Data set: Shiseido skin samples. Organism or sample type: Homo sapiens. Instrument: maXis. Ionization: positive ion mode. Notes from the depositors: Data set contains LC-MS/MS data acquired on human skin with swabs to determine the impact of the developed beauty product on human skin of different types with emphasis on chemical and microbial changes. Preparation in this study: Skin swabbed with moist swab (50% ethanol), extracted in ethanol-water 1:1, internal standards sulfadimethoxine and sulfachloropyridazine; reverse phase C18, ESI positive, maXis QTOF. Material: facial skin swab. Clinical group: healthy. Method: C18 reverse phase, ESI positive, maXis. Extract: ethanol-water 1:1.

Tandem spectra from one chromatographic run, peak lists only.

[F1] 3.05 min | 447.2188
447.219 100
391.194 6
349.181 12
305.159 9
278.095 6
277.096 5
261.130 7
233.069 6
217.104 6
153.055 5

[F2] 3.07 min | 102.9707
84.960 100

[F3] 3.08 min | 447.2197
447.219 100
405.853 8
391.183 14
378.169 12
376.806 9
375.855 9
305.166 11
303.139 12
283.176 9
236.906 9

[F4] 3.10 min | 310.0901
308.197 58
291.073 98
286.109 74
269.916 65
267.918 70
245.066 100
242.875 67
212.050 60
206.879 63
161.061 78

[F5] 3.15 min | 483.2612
437.236 49
393.209 48
350.878 29
349.181 100
339.176 34
305.158 50
261.130 64
217.108 44
195.125 32
89.059 31

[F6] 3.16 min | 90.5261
90.526 16
88.024 100
81.520 21
79.018 24

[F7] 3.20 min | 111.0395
101.992 18
100.036 15
99.018 19
97.029 39
91.028 21
90.952 6
90.019 11
88.023 100
87.005 42
79.017 14

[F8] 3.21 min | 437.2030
416.186 9
415.202 10
414.696 26
414.201 100
406.212 8
403.209 20
251.079 17
233.072 22
189.043 13
145.017 7

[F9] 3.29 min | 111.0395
111.038 36
99.011 29
88.024 94
80.019 100
79.016 89

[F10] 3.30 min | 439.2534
439.253 16
283.172 15
254.141 20
232.129 26
221.139 15
210.116 20
177.114 52
166.090 21
133.086 100
89.060 90

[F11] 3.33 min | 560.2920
560.289 100
558.779 14
557.784 23
557.286 29
523.280 18
437.235 12
283.173 11
239.150 22
195.121 14
133.084 12

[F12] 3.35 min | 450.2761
415.252 7
414.857 6
351.204 6
327.199 6
283.172 8
221.143 12
177.112 41
133.086 100
107.116 6
89.060 38

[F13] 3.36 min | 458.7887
283.175 19
261.135 12
221.136 11
210.119 24
188.106 29
177.109 53
175.096 14
133.087 100
89.060 50
87.047 10

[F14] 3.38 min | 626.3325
626.330 100
624.329 9
623.827 13
623.326 9
589.310 3
482.265 3
481.280 3
437.237 6
277.096 3
109.029 3

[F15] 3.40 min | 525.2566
503.248 20
502.754 48
502.253 100
491.771 13
491.260 19
480.245 12
277.096 24
251.079 24
233.071 16
207.054 14

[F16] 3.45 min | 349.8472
349.846 100
344.889 6
315.128 5
306.151 10
277.097 7
262.127 6
247.092 5
233.070 21
196.088 9
189.038 6

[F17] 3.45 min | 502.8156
489.104 13
327.199 20
261.133 12
232.125 14
221.139 24
210.116 30
188.103 20
177.113 100
133.086 93
89.060 89

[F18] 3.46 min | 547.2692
524.758 41
524.263 100
516.794 17
516.287 27
507.277 20
502.750 27
502.252 25
233.067 27
207.054 16
189.042 23

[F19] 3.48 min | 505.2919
498.492 100
477.059 33
443.786 34
437.360 33
433.775 34
406.260 33
380.137 36
177.111 39
133.083 57
89.061 36

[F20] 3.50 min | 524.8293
499.499 25
446.866 30
310.907 30
309.188 23
232.129 79
221.140 35
177.111 42
166.100 38
133.085 100
89.059 64

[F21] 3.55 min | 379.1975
379.197 100
361.042 26
350.891 25
298.886 22
282.891 31
282.846 23
240.120 22
233.075 21
177.112 70
89.059 43

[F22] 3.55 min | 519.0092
519.011 18
516.500 27
510.009 21
507.997 25
507.502 100
501.261 27
498.983 30
498.493 94
454.925 19
395.481 27

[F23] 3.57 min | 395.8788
395.876 72
394.203 79
393.871 100
310.923 17
277.096 41
233.066 24
189.041 23
177.114 44
133.085 30
89.062 31

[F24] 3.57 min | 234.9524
234.952 100
223.076 8
219.057 4
218.951 6
216.942 11
212.934 6
205.046 4
198.932 10
173.123 6
134.103 7

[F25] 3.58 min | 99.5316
97.029 50
96.010 9
91.026 11
89.092 3
88.084 5
88.023 100
80.994 21
79.018 25
79.003 11

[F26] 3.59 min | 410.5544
408.880 100
334.862 12
262.123 11
233.069 16
218.101 8
196.086 9
189.040 25
177.111 11
133.086 9
89.060 15

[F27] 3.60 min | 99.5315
97.094 27
97.028 100
96.863 19
88.025 48
87.001 30
82.018 38
80.991 46
80.023 48
78.997 38

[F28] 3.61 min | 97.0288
78.996 100

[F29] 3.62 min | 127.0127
116.932 21
116.007 25
110.061 22
89.962 28
84.961 100

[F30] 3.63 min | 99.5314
97.031 37
88.023 100
79.018 35

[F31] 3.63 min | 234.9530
234.951 100
217.123 12
200.925 8
198.926 8
193.943 18
189.011 8
185.938 10
175.069 10
174.938 12
164.939 10

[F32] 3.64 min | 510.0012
508.005 31
507.497 100
498.491 55
494.794 11
493.677 12
489.881 12
451.494 21
448.096 11
395.481 18
342.908 10

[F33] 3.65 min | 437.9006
437.898 100
293.138 8
283.186 9
251.080 27
233.070 18
221.141 12
177.110 26
152.058 9
133.085 34
89.059 22

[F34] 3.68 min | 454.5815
452.912 100
309.167 15
303.106 12
277.094 16
251.076 15
233.067 29
221.139 13
177.114 39
144.076 18
133.086 19

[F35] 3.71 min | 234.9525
234.954 100
224.020 3
219.045 8
207.050 2
198.942 15
198.042 11
185.016 8
183.927 4
181.920 5
133.024 12

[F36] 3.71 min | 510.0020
507.997 22
507.499 100
499.500 16
498.993 24
498.494 80
480.570 26
480.229 16
451.490 14
450.907 15
233.067 19

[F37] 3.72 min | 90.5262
88.522 62
88.020 100
79.018 60

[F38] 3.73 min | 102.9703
102.971 53
97.030 19
86.957 10
84.985 12
84.960 100

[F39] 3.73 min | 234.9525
234.953 100
217.084 9
216.941 18
210.973 7
208.936 6
207.055 7
199.930 7
198.934 6
192.866 7
180.918 10

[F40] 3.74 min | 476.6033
432.831 14
276.162 19
271.127 27
265.164 15
221.137 27
219.114 15
177.113 41
144.078 21
133.085 98
89.061 100

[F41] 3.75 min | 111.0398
99.012 96
97.029 58
96.010 55
88.024 100
87.003 22
79.018 94

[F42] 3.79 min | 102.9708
102.971 28
100.038 12
97.029 31
90.029 2
88.022 6
84.961 100
79.019 10

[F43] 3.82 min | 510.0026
508.006 18
507.500 100
498.992 13
498.500 39
402.275 12
339.976 13
245.898 12
177.109 14
133.083 25
89.062 29

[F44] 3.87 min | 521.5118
516.511 21
509.989 14
508.005 45
507.499 98
498.997 17
498.490 100
451.988 18
442.467 14
340.889 15
321.931 16

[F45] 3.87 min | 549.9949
516.399 24
466.834 20
433.237 22
360.373 21
353.360 23
177.116 43
134.088 20
133.087 100
89.059 33
88.050 22

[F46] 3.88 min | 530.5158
508.016 28
507.505 78
505.259 30
502.302 27
498.497 100
400.320 33
271.327 34
247.932 47
245.150 34
208.866 28

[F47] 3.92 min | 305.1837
286.938 5
260.038 3
246.152 16
245.152 100
232.933 4
222.897 3
215.054 3
208.876 4
200.946 4
111.116 3

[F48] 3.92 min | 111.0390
104.069 7
100.036 30
100.017 34
99.064 10
97.028 12
88.027 100
87.002 56
79.018 28

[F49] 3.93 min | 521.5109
519.251 16
507.492 100
498.494 43
451.491 21
351.990 16
349.906 20
330.982 16
326.096 16
320.927 18
224.014 17

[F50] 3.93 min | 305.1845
297.887 7
274.111 5
272.883 5
264.082 5
260.914 7
246.164 9
245.182 7
245.149 100
220.882 7
205.158 5

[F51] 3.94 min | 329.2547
329.254 100
321.389 5
312.920 8
309.903 6
270.208 7
258.898 12
258.830 6
225.241 6
175.117 8
158.096 18

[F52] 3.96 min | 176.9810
176.981 100
174.972 12
167.023 15
158.972 39
157.974 16
152.951 7
140.965 17
133.977 30
122.946 6
98.959 14

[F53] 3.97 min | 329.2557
329.260 51
316.944 23
312.931 48
308.907 47
294.919 100
260.990 32
258.893 28
224.885 30
135.117 28
123.117 26

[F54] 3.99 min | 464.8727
464.875 100
456.023 30
447.861 30
446.871 82
428.853 38
393.829 28
392.832 43
374.819 37
368.884 42
314.860 34

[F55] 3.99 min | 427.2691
427.264 100
404.209 14
394.204 15
378.838 15
377.868 18
358.357 14
301.902 16
261.914 14
226.040 18
202.106 14

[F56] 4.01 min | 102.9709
102.973 19
99.532 10
88.521 12
88.032 11
86.585 7
84.960 100

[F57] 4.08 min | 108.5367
99.531 4
98.511 100
97.514 40
90.945 29
90.524 24
89.505 17
88.518 8

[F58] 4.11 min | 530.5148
507.505 100
505.783 31
498.490 39
491.259 39
435.854 30
411.840 32
314.153 33
177.113 32
133.088 31
89.064 38

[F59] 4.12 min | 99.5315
97.027 54
91.025 9
88.971 5
88.023 100
87.955 10
80.991 7
80.018 4
79.019 13
78.995 5

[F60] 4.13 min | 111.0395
105.016 37
100.034 100
99.014 39
97.016 47
91.036 11
90.019 40
88.038 54
88.023 79
82.019 37
79.020 48

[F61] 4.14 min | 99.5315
97.030 10
88.022 100
79.018 35

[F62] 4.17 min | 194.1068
189.001 5
176.980 100
174.973 23
170.964 5
167.083 5
149.097 5
141.053 9
140.959 10
135.057 8
93.067 6

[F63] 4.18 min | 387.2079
387.207 100
370.879 22
369.197 34
368.886 39
351.179 18
337.378 22
333.169 37
316.858 16
292.894 15
243.870 15

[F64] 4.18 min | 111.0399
109.042 45
100.037 25
97.029 100
91.087 9
90.931 7
88.083 58
79.018 84

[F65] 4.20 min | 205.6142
203.102 28
188.975 100
186.933 14
186.019 19
170.959 36
152.953 80
150.062 31
134.940 16
99.079 21
93.067 20

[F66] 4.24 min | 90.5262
88.719 6
88.023 100
82.536 22
79.018 96

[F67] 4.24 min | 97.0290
78.997 100

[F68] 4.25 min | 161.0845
157.074 64
143.995 100
141.957 60
138.026 69
129.063 41
125.982 40
125.029 56
120.977 44
106.992 38
84.961 68

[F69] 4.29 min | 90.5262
88.072 9
88.024 82
79.017 100

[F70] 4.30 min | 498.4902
498.490 100
481.150 34
475.251 33
416.423 34
413.128 35
319.791 34
246.922 34
177.117 73
103.076 64
89.059 84

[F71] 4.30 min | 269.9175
252.961 100
252.926 30
251.905 41
250.938 54
248.937 29
241.146 37
235.954 49
234.949 86
215.991 34
171.958 33

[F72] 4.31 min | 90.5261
88.024 100
80.518 22

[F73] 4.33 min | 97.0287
97.030 100
86.016 10
78.997 26

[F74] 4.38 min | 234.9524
234.951 100
216.970 14
216.950 14
211.962 24
199.928 17
198.934 16
194.158 10
165.020 11
129.948 3
100.994 16

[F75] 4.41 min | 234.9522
234.953 100
230.932 15
216.059 10
198.921 22
182.933 13
175.028 12
173.924 23

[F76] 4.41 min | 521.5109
508.006 12
507.499 100
500.493 8
498.986 8
498.491 56
462.045 9
454.934 11
424.827 8
384.782 8
133.088 23

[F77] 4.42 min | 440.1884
440.194 100
437.282 19
431.186 47
382.852 31
361.873 22
337.913 17
315.169 17
133.089 20
121.103 20
105.067 19

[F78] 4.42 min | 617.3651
617.362 100
500.711 18
484.290 18
469.754 17
353.843 18
351.173 22
177.114 23
162.062 19
161.120 20
134.090 18

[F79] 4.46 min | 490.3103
446.855 57
331.151 51
233.069 63
216.887 50
198.995 43
180.106 41
174.027 38
165.111 44
129.068 53
103.075 100

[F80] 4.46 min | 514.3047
514.297 100
511.603 16
511.291 11
503.294 12
481.471 13
426.833 12
395.826 11
370.127 11
293.214 12
89.080 12

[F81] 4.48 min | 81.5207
82.014 100

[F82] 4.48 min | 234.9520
234.951 100
217.946 34
216.944 60
204.934 28
198.933 33
193.941 35
192.943 45
188.971 28
187.033 33
176.932 35

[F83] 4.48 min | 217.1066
217.105 100
215.097 9
198.960 10
198.001 10
192.997 6
182.987 8
180.950 8
177.032 10
159.024 10

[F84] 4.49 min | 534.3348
532.350 88
519.511 65
465.533 67
352.382 70
331.144 69
243.134 89
202.126 80
177.111 64
117.094 100
103.077 67

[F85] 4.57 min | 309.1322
309.130 100
307.384 7
306.963 5
288.322 8
270.918 5
263.887 12
254.873 8
214.926 8
157.085 6
99.055 13

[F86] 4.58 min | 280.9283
261.934 27
260.914 27
243.942 22
242.900 27
228.910 25
227.898 25
225.987 27
202.960 39
193.946 100
166.929 29

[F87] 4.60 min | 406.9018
398.882 35
389.847 38
388.898 100
377.193 33
332.858 31
328.917 29
232.928 57
223.937 33
205.927 49
187.906 32

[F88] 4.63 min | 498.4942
498.495 96
495.279 45
479.786 42
438.816 40
383.118 44
351.881 41
253.148 39
147.055 42
133.083 79
103.076 100

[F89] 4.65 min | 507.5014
507.501 71
498.491 100
457.142 16
413.221 20
383.145 15
322.160 19
320.912 15
300.898 16
133.085 17
117.091 21

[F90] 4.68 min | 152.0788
152.080 89
142.039 85
141.964 27
134.009 83
132.903 78
125.028 100
106.062 73

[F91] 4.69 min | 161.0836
156.033 15
152.080 25
148.985 16
143.996 100
143.071 23
131.999 21
125.984 28
120.981 23
99.035 16
84.959 35

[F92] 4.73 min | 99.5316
97.990 15
97.028 100
96.013 17
95.073 3
92.031 2
91.028 11
88.023 75
82.033 13
79.015 19
77.999 8

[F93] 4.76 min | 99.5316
97.028 90
91.028 12
88.023 100
82.017 8
79.019 64

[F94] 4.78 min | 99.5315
97.029 100
91.026 15
88.053 3
88.024 87
82.016 10
80.019 15
79.018 88
78.988 12

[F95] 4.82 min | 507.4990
507.499 100
505.307 32
498.488 77
485.974 16
453.951 19
451.992 22
439.460 17
411.369 17
323.387 18
272.886 19

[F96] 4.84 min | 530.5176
528.818 42
528.321 100
507.998 42
507.496 37
496.469 23
467.839 17
451.153 16
316.286 15
299.316 19
233.076 20

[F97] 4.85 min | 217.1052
217.104 100
207.106 4
204.944 11
183.950 8
141.126 5
134.939 5
97.102 8

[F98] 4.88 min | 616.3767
616.368 100
613.860 8
613.628 9
613.366 9
571.497 9
529.761 10
415.204 9
152.060 9
133.088 8
117.093 8

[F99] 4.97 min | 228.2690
228.269 100
212.234 1

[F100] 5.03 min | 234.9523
234.954 100
223.011 27
217.947 26
216.937 28
211.957 30
210.953 36
198.934 39
184.941 35
182.940 36
175.935 31
